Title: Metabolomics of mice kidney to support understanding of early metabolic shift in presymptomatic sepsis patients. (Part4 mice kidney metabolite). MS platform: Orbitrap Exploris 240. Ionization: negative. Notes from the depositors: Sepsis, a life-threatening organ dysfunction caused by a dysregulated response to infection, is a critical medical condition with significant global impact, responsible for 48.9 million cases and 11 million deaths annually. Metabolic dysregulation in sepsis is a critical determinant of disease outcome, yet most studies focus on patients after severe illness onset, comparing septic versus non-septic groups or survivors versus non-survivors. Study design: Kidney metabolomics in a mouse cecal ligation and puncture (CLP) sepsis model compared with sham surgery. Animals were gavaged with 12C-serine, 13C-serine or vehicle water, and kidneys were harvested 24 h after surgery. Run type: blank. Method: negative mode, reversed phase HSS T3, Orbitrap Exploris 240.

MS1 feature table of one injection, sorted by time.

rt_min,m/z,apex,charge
6.97,131.071,2.8e4,-
6.97,288.936,2.5e4,-
6.98,321.872,2.9e4,-
7.00,171.066,1.2e5,-
7.00,102.934,7.5e4,-
7.00,199.043,7.1e4,-
7.00,196.025,3.4e4,-
7.00,87.925,2.5e4,-
7.02,133.907,1.1e5,-
7.02,180.989,8.3e4,-
7.02,330.827,2.5e4,-
7.02,200.859,2.5e4,-
7.03,223.902,7.5e4,-
7.03,121.905,6.8e4,-
7.03,243.124,3.7e4,-
7.03,209.923,3.4e4,-
7.03,88.933,2.9e4,-
7.03,302.912,2.7e4,-
7.04,289.895,3.6e4,-
7.04,137.024,2.5e4,-
7.05,182.989,7.5e4,-
7.05,334.036,5.8e4,-
7.05,324.007,5.6e4,-
7.05,377.912,5.3e4,-
7.05,387.940,5.0e4,-
7.05,205.014,3.3e4,-
7.05,622.761,2.9e4,-
7.05,187.097,2.8e4,-
7.06,285.080,7.7e4,-
7.06,157.087,2.6e4,-
7.07,514.325,3.9e4,-
7.09,230.986,8.7e4,-
7.09,206.855,4.5e4,-
7.09,180.879,2.9e4,-
7.10,825.419,6.2e4,-
7.10,111.020,2.9e4,-
7.11,261.134,9.2e4,-
7.11,227.092,8.8e4,-
7.11,154.974,3.6e4,-
7.12,219.951,4.7e4,-
7.13,353.849,3.4e4,-
7.13,247.902,2.5e4,-
7.15,102.934,6.0e4,-
7.15,152.978,5.0e4,-
7.15,213.015,3.6e4,-
7.15,624.707,2.7e4,-
7.16,180.905,3.8e4,-
7.19,195.103,3.7e4,-
7.20,464.803,3.8e4,-
7.20,573.789,2.8e4,-
7.20,103.977,2.7e4,-
7.20,511.818,2.6e4,-
7.22,223.902,5.7e4,-
7.22,178.904,3.8e4,-
7.23,173.082,4.7e4,-
7.23,230.986,3.1e4,-
7.24,183.005,1.3e5,-
7.24,167.108,4.0e4,-
7.25,185.082,8.6e4,-
7.25,249.032,6.3e4,-
7.25,327.906,2.5e4,-
7.26,305.013,2.9e4,-
7.26,199.098,2.7e4,-
7.27,209.079,9.3e4,-
7.27,270.020,7.7e4,-
7.27,299.096,6.3e4,-
7.27,301.931,6.1e4,-
7.27,311.962,5.3e4,-
7.27,328.026,4.9e4,-
7.27,142.929,2.9e4,-
7.27,318.041,2.7e4,-
7.29,223.028,1.4e5,-
7.29,332.020,1.3e5,-
7.29,329.927,8.8e4,-
7.29,125.097,8.7e4,-
7.29,129.976,7.7e4,-
7.29,321.991,7.3e4,-
7.29,102.934,5.6e4,-
7.29,219.951,4.7e4,-
7.31,101.981,5.9e4,-
7.31,155.071,4.7e4,-
7.31,255.070,4.3e4,-
7.32,338.023,1.2e5,-
7.32,362.031,5.9e4,-
7.32,340.019,5.4e4,-
7.32,327.994,5.2e4,-
7.32,353.849,3.0e4,-
7.32,598.779,2.5e4,-
7.33,271.166,4.2e4,-
7.34,197.963,1.3e5,-
7.34,145.087,5.1e4,-
7.34,84.991,3.8e4,-
7.35,303.145,4.7e4,-
7.35,530.792,2.8e4,-
7.37,171.066,3.1e4,-
7.37,474.781,3.0e4,-
7.37,327.831,2.9e4,-
7.38,357.196,1.2e5,-
7.38,255.062,9.3e4,-
7.38,371.255,5.9e4,-
